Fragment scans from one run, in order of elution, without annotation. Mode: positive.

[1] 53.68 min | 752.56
M/Z	108.0861	109.1015	115.0756	117.0912	121.1013	123.1168	124.9999	133.0858	135.1169	149.0233	157.1223	171.0053	175.1329	184.0733	185.0768	186.0776	189.0167	225.0423	227.2003	228.2036	233.1741	301.1405	302.1443	368.3881	413.2657	414.2691	415.2716	750.5867
Abundance	19	13	66	86	5	7	7	8	6	23	19	5	38	100	21	11	6	11	42	7	15	28	6	8	70	27	5	8

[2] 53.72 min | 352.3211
M/Z	55.0551	57.0707	67.0549	69.0706	71.0862	81.0705	83.0861	85.1017	89.0603	93.0703	95.0860	97.1016	107.0858	109.1015	111.1171	119.0857	121.1014	123.1170	131.0004	133.1012	135.1168	137.1326	149.1324	153.0206	161.1325	217.0367	293.1778	311.1890
Abundance	15	57	49	55	42	100	48	18	20	17	99	37	18	58	12	10	23	32	11	11	19	12	12	14	9	13	9	31

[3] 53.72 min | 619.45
M/Z	265.2523	282.2788	283.2620	283.2844	284.2942	291.2160	303.3040	309.2782	310.2816	313.2003	321.3143	322.3164	331.2097	338.3410	339.3449	340.3566	353.1281	389.2505	409.2664	413.2668	447.2929	463.2690	505.3341	521.3083	563.3760	564.3790	579.3499
Abundance	36	89	17	11	48	22	39	64	37	12	52	11	12	100	25	15	13	30	11	13	33	11	35	16	37	10	16

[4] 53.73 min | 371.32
M/Z	111.0444	112.0478	129.0547	130.0579	133.0860	147.0651	147.1166	149.0447	167.0549	266.9986	268.2632	268.9775	269.2667	269.9774	270.9758	285.0093	286.0096	287.0067	299.0610	303.0187	313.2036	331.2155	343.0812	355.0697	356.0697	357.0676	358.1045	369.3916
Abundance	70	5	94	7	2	17	3	3	3	3	13	13	2	3	2	100	26	17	8	3	5	3	5	19	8	5	3	32

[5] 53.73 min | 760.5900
M/Z	227.2000	233.1750	282.2784	299.0606	307.2619	309.2787	338.3403	353.1267	355.0691	368.3881	369.3914	393.2964	447.2910	505.3315	506.3391	563.3751	579.3488	621.4189	622.4142	637.3915	679.4611	680.4653	695.4330	737.5021	753.4725	758.0190	758.5239	759.0227
Abundance	6	18	6	9	7	9	5	7	8	100	38	6	6	6	3	7	3	11	3	3	9	3	7	11	5	12	6	3

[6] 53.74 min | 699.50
M/Z	233.1741	236.1491	237.1520	301.1406	309.1292	309.2030	311.2939	328.1792	413.2664	414.2705	442.3527	443.3562	446.3831	447.2917	456.3677	457.3716	458.3799	459.3863	460.3625	461.3657	474.3784	475.3819	476.3825	505.3331	563.3755	621.4138	679.4617	697.6259
Abundance	11	55	6	5	7	18	9	5	23	8	39	12	5	6	37	14	9	8	93	32	100	38	7	6	7	6	5	8

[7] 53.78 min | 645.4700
M/Z	189.1639	227.2007	233.1747	253.1406	254.1438	259.2423	283.2620	291.1145	301.1411	347.1765	357.2413	385.2318	389.2509	403.2430	413.2658	414.2691	441.2913	447.2932	463.2655	479.2765	505.3330	522.5247	535.3344	563.3743	591.3961	621.4180	637.3928	643.4703
Abundance	8	8	21	98	18	9	8	10	18	40	7	25	9	6	81	32	100	10	6	7	11	24	37	13	36	13	7	13

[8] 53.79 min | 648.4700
M/Z	189.1637	227.2002	233.1743	264.2681	291.1141	312.3255	329.1664	338.3417	347.1763	348.1795	368.3881	385.2284	386.2321	403.2397	441.2910	442.2943	443.2993	479.2778	505.3332	522.5240	523.5274	535.3336	536.3383	563.3752	591.3955	592.3984	621.4157	648.4611
Abundance	4	5	6	3	9	9	3	3	23	6	12	9	3	4	48	17	3	4	3	11	6	14	7	2	13	7	3	100

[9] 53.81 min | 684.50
M/Z	446.3835	447.3863	448.3892
Abundance	100	29	4

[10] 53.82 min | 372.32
M/Z	111.0443	112.0478	129.0546	130.0579	133.0862	147.0650	167.0556	266.9970	268.2629	268.9777	269.2671	269.9776	285.0092	285.1733	286.0093	287.0067	288.0071	299.0614	313.2045	331.2146	343.0804	355.0691	356.0692	357.0680	358.1042	370.3944
Abundance	72	5	100	7	2	18	3	3	12	10	2	3	78	2	23	18	3	8	5	3	7	14	6	4	4	6

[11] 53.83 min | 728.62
M/Z	223.0636	225.0419	227.2000	233.1744	236.1488	309.2778	336.1848	337.1801	340.3560	359.0274	389.2495	393.2972	413.2657	414.2679	447.2907	474.3782	475.3812	476.3844	488.3889	505.3354	548.5401	549.5451	563.3749	621.4154	637.3891	679.4567	695.4291	726.6162
Abundance	21	16	20	55	16	28	13	14	18	13	15	66	37	16	24	16	28	16	20	19	63	27	23	19	13	27	16	100

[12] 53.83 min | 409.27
M/Z	121.1014	123.1170	135.1168	137.1325	149.0233	149.1323	150.0266	163.1479	167.0338	189.1637	203.1794	231.2106
Abundance	3	3	3	2	100	4	10	2	10	2	2	2

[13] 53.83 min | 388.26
M/Z	111.0444	112.0477	129.0547	130.0580	133.0859	147.0651	148.0685	177.1122	223.0635	225.0424	268.9778	285.0093	285.1731	286.0098	287.0070	299.0614	299.1888	303.1844	313.2043	317.1994	328.1797	353.1266	355.0695	356.0702	357.0672
Abundance	60	4	100	7	20	34	3	6	2	2	2	19	3	5	3	4	3	2	3	2	2	3	17	6	4

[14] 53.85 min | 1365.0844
M/Z	119.0856	144.1017	162.1122	446.3832	447.3860	448.3892	684.6120	685.6151
Abundance	3	3	3	100	24	2	24	11

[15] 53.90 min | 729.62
M/Z	223.0627	225.0417	227.2002	233.1748	283.2625	307.2622	309.2789	313.2017	335.1155	337.1026	339.1787	340.3571	341.2699	353.1268	389.2506	393.2971	394.3015	413.2644	414.2682	447.2903	463.2593	505.3329	548.5414	549.5449	563.3746	621.4161	679.4579	727.6520
Abundance	14	9	10	38	11	12	21	8	12	10	9	22	12	23	11	100	16	29	9	10	9	11	28	14	11	10	14	51

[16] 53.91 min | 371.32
M/Z	111.0444	112.0478	129.0547	130.0581	133.0859	147.0652	147.1168	167.0560	266.9986	268.2633	268.9778	269.2660	269.9774	285.0093	285.1712	286.0096	287.0068	299.0613	300.0619	303.1838	313.2047	331.2128	343.0808	355.0692	356.0694	357.0678	358.1041	369.3914
Abundance	69	4	100	6	2	17	2	2	3	13	13	2	4	93	3	25	17	8	3	2	7	3	5	17	7	5	4	35

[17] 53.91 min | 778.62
M/Z	227.2005	233.1745	241.1793	255.2318	259.1900	285.0108	299.0609	301.1419	307.2623	309.2783	355.0691	357.0676	368.3888	389.2501	393.2982	413.2661	414.2683	441.2961	447.2908	505.3355	509.4557	523.4711	537.4855	551.5029	563.3780	621.4174	679.4575	737.4998
Abundance	94	51	45	53	43	16	22	18	16	20	19	14	33	16	16	100	15	33	28	26	19	25	18	18	27	28	32	36

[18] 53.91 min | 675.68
M/Z	227.2002	233.1745	255.2314	283.2623	284.2942	291.2156	303.3041	304.3074	321.3147	322.3179	338.3413	339.3447	340.3564	368.3880	389.2516	393.2974	447.2929	448.3900	449.3938	463.2641	505.3354	521.3075	563.3784	579.3520	621.4181	637.3930	673.3400	673.6118
Abundance	28	50	19	34	10	14	51	14	59	16	100	27	23	13	10	25	14	12	10	11	17	13	17	12	22	12	11	18

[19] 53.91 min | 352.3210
M/Z	55.0551	57.0707	67.0550	69.0706	71.0863	81.0705	83.0861	85.1018	89.0602	93.0704	95.0860	97.1017	107.0859	109.1015	111.1172	119.0857	121.1014	123.1170	130.1592	131.0003	133.1013	135.1168	137.1326	147.1169	149.1324	153.0208	161.1326	311.1894
Abundance	14	51	45	52	44	91	45	16	21	16	100	32	16	56	12	10	21	27	10	10	11	19	13	8	12	11	9	21

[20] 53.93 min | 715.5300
M/Z	227.2005	233.1746	236.1491	283.2625	291.2166	307.2628	309.2787	313.2012	325.2708	353.1268	367.2693	389.2507	413.2654	414.2689	447.2925	456.3677	457.3710	474.3783	475.3818	476.3856	505.3340	536.5399	563.3763	575.5027	621.4174	679.4601	712.6041	713.6125
Abundance	27	58	22	12	15	11	14	9	9	11	8	16	30	9	17	15	19	39	52	14	22	14	22	12	24	25	14	100

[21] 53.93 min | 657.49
M/Z	223.1271	227.2002	233.1745	234.1783	266.1724	283.2628	291.2169	301.1408	309.2267	309.2781	311.2925	313.2017	331.2118	353.1265	367.2673	389.2508	413.2659	414.2669	447.2923	497.3811	505.3344	563.3762	564.3808	577.3728	579.3474	621.4167	622.4232	655.3763
Abundance	12	42	100	13	48	46	23	13	17	21	14	26	19	14	14	39	56	16	60	17	51	51	13	13	13	49	16	22

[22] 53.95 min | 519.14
M/Z	149.0238	149.0448	149.1325	167.0554	175.1331	177.1122	205.1950	219.2107	223.0634	225.0424	235.0078	239.0946	253.0199	262.2524	281.0498	299.0614	300.0624	301.0592	301.1407	311.1901	335.1162	344.9759	345.9763	353.1267	359.0288	413.2659	414.2685	517.3738
Abundance	6	16	9	18	12	14	6	6	8	13	6	9	7	9	8	100	24	12	6	7	7	26	7	12	9	30	11	8

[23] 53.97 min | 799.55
M/Z	221.1734	227.1997	233.1748	250.1780	251.1819	255.2309	266.1722	279.1583	280.1613	301.1398	307.2627	309.2786	335.1177	353.1252	389.2490	411.2522	413.2653	414.2668	441.2937	447.2903	447.3483	621.4171	637.3878	679.4554	683.4574	737.5024	795.5408	796.5436
Abundance	9	11	35	46	10	13	9	95	21	25	13	21	8	13	11	8	100	23	11	10	8	26	8	10	9	22	23	11

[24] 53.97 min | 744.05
M/Z	223.0630	225.0426	227.2002	233.1745	283.2622	285.0089	291.2165	299.0614	300.0617	301.1407	307.2632	309.2786	335.1159	335.2938	353.1269	355.0695	355.2820	359.0279	374.3026	389.2515	413.2659	414.2693	447.2927	505.3347	563.3766	621.4187	679.4590	737.5019
Abundance	11	12	7	24	7	7	7	16	8	18	9	11	11	8	12	8	9	11	9	9	100	33	12	13	13	13	16	15

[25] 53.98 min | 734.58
M/Z	227.2003	233.1744	234.1773	251.0000	251.1851	255.2318	256.2624	283.2621	291.2159	307.2624	309.2779	338.3414	353.1269	368.3887	389.2494	395.3305	413.2658	447.2934	463.2669	505.3345	521.3084	563.3765	579.3513	621.4195	637.3890	679.4604	680.4651	695.4320
Abundance	100	89	12	20	12	46	11	22	22	18	20	13	14	27	20	11	12	26	16	31	21	26	16	25	23	35	12	19

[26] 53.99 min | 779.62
M/Z	227.2005	228.2037	233.1743	241.1794	255.2318	259.1903	283.2607	291.2166	299.0606	301.1410	307.2626	309.2782	389.2477	413.2660	414.2702	441.2968	447.2922	505.3344	523.4678	551.5018	563.3773	621.4175	679.4604	695.4307	737.4994	738.5054	753.4730	777.5571
Abundance	100	14	65	34	53	24	15	19	14	21	18	17	17	91	19	17	22	30	18	13	23	31	29	13	31	15	14	13

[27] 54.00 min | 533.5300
M/Z	149.0447	149.1325	153.1273	157.1223	163.1480	167.0555	174.0718	175.1330	177.1641	191.1792	219.2106	221.0839	222.9911	225.0427	227.2005	233.1738	237.2212	239.0947	240.0955	241.0014	253.1409	268.9582	299.0612	301.1400	335.1161	353.1267	413.2659	414.2695
Abundance	15	34	16	19	29	17	12	41	16	14	59	13	23	37	16	17	32	61	12	25	23	16	41	19	53	100	59	29

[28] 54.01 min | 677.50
M/Z	189.1636	227.1999	233.1742	255.2099	255.2324	259.2417	260.2451	264.2675	283.2619	303.3042	304.3077	321.3146	322.3187	338.3412	339.3446	340.3569	357.2418	358.2453	361.2729	389.2507	393.2973	447.2935	505.3342	511.2436	563.3770	621.4198	643.4711	644.4745
Abundance	19	6	12	6	4	100	17	4	7	15	5	14	4	24	8	11	58	11	15	4	7	6	7	6	6	6	14	7

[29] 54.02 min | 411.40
M/Z	121.1014	123.1168	135.1167	137.1328	149.0233	149.1323	150.0267	163.1482	171.0052	177.1640	189.0158	191.1797	217.1946	301.1407	311.1885	339.2201	409.1836
Abundance	3	4	4	3	20	4	11	3	18	3	24	2	2	100	3	3	7

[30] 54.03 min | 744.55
M/Z	223.0628	225.0427	227.2012	233.1745	285.0085	299.0614	300.0618	301.1405	307.2625	309.2780	311.2939	335.1159	353.1264	355.0700	355.2831	359.0291	374.3031	389.2503	413.2655	414.2691	447.2907	505.3341	563.3749	566.5497	621.4196	679.4563	737.4996	738.5071
Abundance	11	16	13	32	9	24	9	21	11	21	8	13	20	15	16	11	13	15	100	33	18	17	16	16	18	24	18	10

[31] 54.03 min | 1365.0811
M/Z	119.0857	144.1018	162.1123	446.3834	447.3865	448.3893	684.6125	685.6158
Abundance	4	3	3	100	25	2	26	12

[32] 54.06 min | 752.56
M/Z	227.2004	228.2038	233.1745	255.2319	283.2625	291.2158	301.1407	302.1439	307.2626	309.2272	309.2778	349.2577	367.2691	368.3887	383.2042	393.2966	413.2658	414.2691	415.2725	425.3108	447.2944	505.3343	563.3763	621.4169	637.3922	679.4589	695.4316	737.5012
Abundance	30	5	18	3	4	5	20	5	3	3	3	3	3	4	3	5	100	34	6	2	3	4	4	4	3	4	3	4

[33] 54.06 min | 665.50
M/Z	205.1954	227.2002	233.1743	261.2571	283.2623	291.2163	309.2777	311.2937	321.2089	339.2193	357.2419	358.2452	359.0276	363.2886	389.2498	413.2652	439.2030	440.2048	447.2926	495.2652	496.2680	505.3330	521.3068	551.3282	552.3314	563.3771	621.4175	637.3910
Abundance	10	49	50	17	19	12	20	28	11	19	23	11	19	25	22	35	33	14	26	100	47	26	10	62	38	25	27	12

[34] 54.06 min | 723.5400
M/Z	199.1689	227.2008	233.1743	236.1488	278.2830	292.2983	301.1404	309.2780	389.2497	393.2975	413.2660	414.2693	447.2936	456.3678	457.3723	468.3681	469.3716	474.3785	475.3817	486.3785	487.3826	505.3336	551.3281	563.3771	621.4160	679.4609	695.4304	721.4359
Abundance	3	5	13	25	4	4	4	4	5	4	28	6	7	29	6	24	7	100	21	54	10	5	4	6	7	7	3	8

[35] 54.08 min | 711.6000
M/Z	227.1998	233.1743	236.1489	237.1520	278.2838	279.2876	301.1403	353.1261	413.2656	414.2686	442.3520	443.3560	456.3678	457.3699	460.3625	461.3658	462.3688	468.3676	469.3707	472.3622	474.3782	475.3814	486.3784	487.3816	488.3895	691.6334	709.6514	711.5948
Abundance	5	9	54	5	14	4	4	4	21	5	37	11	23	6	95	33	6	28	10	6	59	14	67	25	10	6	4	100

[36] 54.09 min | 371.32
M/Z	109.1014	111.0443	112.0476	129.0546	130.0580	133.0859	135.1169	147.0650	147.1168	161.1326	167.0557	266.9982	268.2628	268.9776	269.2664	269.9774	285.0091	285.1718	286.0094	287.0067	299.0610	313.2046	343.0802	355.0690	356.0700	357.0676	358.1038	369.3909
Abundance	4	73	5	100	7	2	3	18	5	4	3	3	11	12	3	3	85	2	22	14	8	5	6	16	7	4	4	13

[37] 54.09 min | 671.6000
M/Z	227.2002	233.1744	283.2626	313.2031	413.2647	432.3678	433.3710	446.3834	447.2982	447.3866	448.3890	505.3345	563.3751	621.4180	671.6006
Abundance	7	6	3	2	4	7	3	100	2	34	5	2	2	2	41

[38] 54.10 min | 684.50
M/Z	446.3835	447.3864	448.3885
Abundance	100	29	3

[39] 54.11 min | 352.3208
M/Z	55.0551	57.0707	67.0550	69.0706	71.0863	81.0705	83.0861	85.1017	89.0603	93.0704	95.0860	97.1016	107.0859	109.1015	111.1172	119.0857	121.1015	123.1170	131.0003	133.1013	135.1169	137.1324	149.1326	153.0209	161.1324	217.0367	293.1783	311.1887
Abundance	14	53	54	53	41	94	45	16	20	19	100	38	17	59	13	9	21	31	10	9	20	11	11	16	10	10	13	29

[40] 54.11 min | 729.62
M/Z	222.9910	223.0633	225.0421	227.1998	233.1743	299.0609	307.2623	309.2781	313.2012	335.1161	339.1784	340.3573	341.2656	353.1272	359.0271	389.2491	393.2971	394.3006	413.2648	447.2913	489.3961	505.3373	563.3756	621.4176	637.3834	679.4604	695.4310	727.6443
Abundance	9	23	12	12	49	9	12	26	11	22	12	35	14	31	14	10	100	17	36	13	11	14	15	18	10	19	12	53

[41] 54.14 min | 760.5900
M/Z	227.2005	233.1744	268.2633	283.2630	291.2158	299.0618	307.2618	309.2788	335.1154	338.3403	353.1249	368.3876	369.2971	369.3914	389.2496	393.2971	413.2629	447.2927	505.3335	563.3763	621.4183	637.3904	679.4590	695.4324	737.5018	753.4715	758.0189	758.5239
Abundance	30	71	17	19	23	27	17	24	21	26	22	100	19	34	25	17	17	32	36	26	45	21	38	25	47	24	50	38

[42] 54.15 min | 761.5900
M/Z	209.0833	227.1999	233.1746	255.2320	256.2630	282.2786	299.0617	303.3052	307.2635	309.2779	328.1814	338.3409	353.1269	355.0696	368.3894	369.3918	393.2971	413.2670	447.2916	521.3069	563.3790	579.3565	621.4150	637.3967	679.4550	695.4377	737.5002	753.4689
Abundance	12	23	20	18	9	10	13	10	11	15	12	19	13	9	14	10	100	11	10	10	11	11	11	11	13	12	10	13

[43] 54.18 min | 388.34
M/Z	111.0443	112.0476	129.0546	130.0579	133.0859	147.0650	148.0684	149.0233	177.1120	223.0635	225.0422	285.0091	285.1723	286.0094	287.0071	299.0609	299.1883	303.1823	313.2043	317.1997	353.1258	355.0694	356.0697	357.0668
Abundance	56	4	100	7	20	30	2	2	5	3	3	18	3	4	3	4	3	3	2	2	2	14	6	4

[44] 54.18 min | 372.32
M/Z	111.0443	112.0477	129.0547	130.0580	147.0650	167.0554	266.9983	268.2630	268.9775	269.2682	269.9775	270.9749	285.0092	286.0096	287.0068	288.0072	299.0610	300.0614	303.0185	313.2040	331.2135	343.0803	355.0694	356.0699	357.0681	358.1043
Abundance	75	5	100	8	16	3	3	12	11	2	3	2	91	29	20	3	8	3	2	7	3	6	16	8	5	3

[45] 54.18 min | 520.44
M/Z	149.0233	149.0446	149.1324	157.1222	163.1482	167.0556	175.1330	177.1123	177.1638	191.1795	205.1948	209.1899	219.2106	223.0639	225.0422	235.0079	235.9767	237.2206	262.2520	299.0613	300.0617	301.0594	344.9758	345.9771	353.1262	359.0271	413.2663	414.2694
Abundance	21	16	17	9	8	19	17	12	9	13	11	8	12	10	11	9	16	7	9	100	30	18	24	8	14	11	31	12

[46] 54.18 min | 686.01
M/Z	446.3834	447.3867	448.3888
Abundance	100	32	6

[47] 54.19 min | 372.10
M/Z	111.0444	112.0478	129.0547	130.0580	133.0859	135.1167	147.0651	147.1171	266.9980	268.2628	268.9773	269.2676	269.9789	285.0092	286.0098	287.0070	288.0072	299.0609	303.0207	313.2041	331.2155	343.0807	355.0692	356.0706	357.0674	358.1041
Abundance	72	6	100	8	3	2	17	2	3	12	10	3	3	78	21	16	3	6	2	7	3	6	13	5	3	4

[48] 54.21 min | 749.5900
M/Z	233.1747	283.2624	301.1404	302.1440	309.2765	393.2986	413.2657	414.2691	505.3346	563.3763	621.4122	679.4608	695.4291	737.5031
Abundance	7	3	18	3	3	3	100	22	3	3	3	4	2	4

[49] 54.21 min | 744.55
M/Z	225.0423	227.1994	233.1745	285.0114	291.2164	299.0609	301.1395	309.2778	311.2951	335.1152	338.3418	339.2118	353.1253	355.0695	355.2814	359.0243	389.2480	413.2643	414.2694	447.2925	496.3304	505.3331	563.3707	566.5484	621.4164	679.4587	680.4625	737.5035
Abundance	9	12	43	9	9	21	11	29	8	8	10	9	10	22	29	9	9	100	38	10	8	23	10	37	31	34	10	33

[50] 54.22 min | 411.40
M/Z	123.1171	135.1170	149.0233	149.1328	150.0267	171.0052	177.1638	189.0158	293.1781	301.1406	311.1887	339.2205	395.3664	409.1834
Abundance	3	3	21	5	11	17	2	28	3	100	4	3	3	5

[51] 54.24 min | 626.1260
M/Z	133.0861	149.0233	150.0269	157.1223	159.1381	167.0339	175.1330	227.2004	233.1745	283.2618	285.0099	291.2167	309.2787	311.1895	313.2024	328.1812	331.2122	353.1272	355.0699	389.2506	394.3000	413.2651	447.2927	505.3341	563.3766	564.3784	621.4185	622.4212
Abundance	9	100	9	25	6	14	52	36	23	11	5	5	8	6	13	4	6	5	6	13	5	8	16	18	19	5	20	7

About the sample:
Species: Theonella swinhoei
MS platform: Q Exactive
Preparation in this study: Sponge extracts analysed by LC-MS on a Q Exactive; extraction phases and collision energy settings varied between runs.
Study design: Extracts of Theonella swinhoei (white chemotype) sponges from Israel and Japan were analysed by LC-MS to study production of theonellamide peptides. Runs cover whole sponge, separated cell fractions and different extraction or acquisition settings.
Study: Theonella swinhoei (white chemotype)
